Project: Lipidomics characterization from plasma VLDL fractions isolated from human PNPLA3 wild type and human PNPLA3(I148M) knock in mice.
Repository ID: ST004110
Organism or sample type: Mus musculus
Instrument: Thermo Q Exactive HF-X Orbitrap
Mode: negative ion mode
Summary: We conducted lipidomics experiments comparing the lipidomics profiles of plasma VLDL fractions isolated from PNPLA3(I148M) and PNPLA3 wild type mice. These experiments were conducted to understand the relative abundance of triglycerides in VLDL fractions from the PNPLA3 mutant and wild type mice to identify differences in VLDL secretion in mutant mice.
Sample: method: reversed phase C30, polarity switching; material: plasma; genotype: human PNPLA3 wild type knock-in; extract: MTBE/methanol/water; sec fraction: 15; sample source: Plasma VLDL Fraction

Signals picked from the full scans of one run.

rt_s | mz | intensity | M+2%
10 | 262.990 | 5.2e4 | -
12 | 248.906 | 2.1e5 | -
15 | 362.876 | 1.7e5 | -
15 | 250.981 | 1.5e5 | -
15 | 202.918 | 6.9e4 | -
15 | 304.915 | 5.8e4 | -
18 | 225.036 | 9.0e4 | -
19 | 235.919 | 5.0e4 | -
21 | 248.830 | 6.3e4 | -
23 | 362.876 | 1.5e5 | -
23 | 209.926 | 1.3e5 | -
23 | 214.879 | 5.1e4 | -
23 | 618.868 | 6.1e4 | -
24 | 242.177 | 7.1e4 | -
24 | 458.895 | 5.5e4 | -
24 | 349.873 | 5.3e4 | -
30 | 356.914 | 5.1e4 | -
31 | 205.839 | 1.7e5 | -
31 | 207.837 | 1.4e5 | -
33 | 235.919 | 5.6e4 | -
34 | 249.964 | 5.4e4 | -
37 | 248.954 | 2.1e5 | -
37 | 224.803 | 8.2e4 | -
37 | 347.876 | 6.6e4 | -
37 | 550.881 | 5.5e4 | -
38 | 303.914 | 1.9e5 | -
38 | 225.033 | 6.7e4 | -
39 | 248.945 | 1.7e5 | -
39 | 248.828 | 6.2e4 | -
40 | 456.898 | 5.3e4 | -
40 | 568.893 | 5.2e4 | -
40 | 212.979 | 5.0e4 | -
41 | 236.929 | 8.6e4 | -
41 | 604.852 | 6.3e4 | -
41 | 392.820 | 6.0e4 | -
41 | 250.161 | 5.7e4 | -
42 | 229.038 | 6.0e4 | -
43 | 249.002 | 1.7e5 | -
43 | 248.949 | 1.3e5 | -
45 | 550.881 | 6.1e4 | -
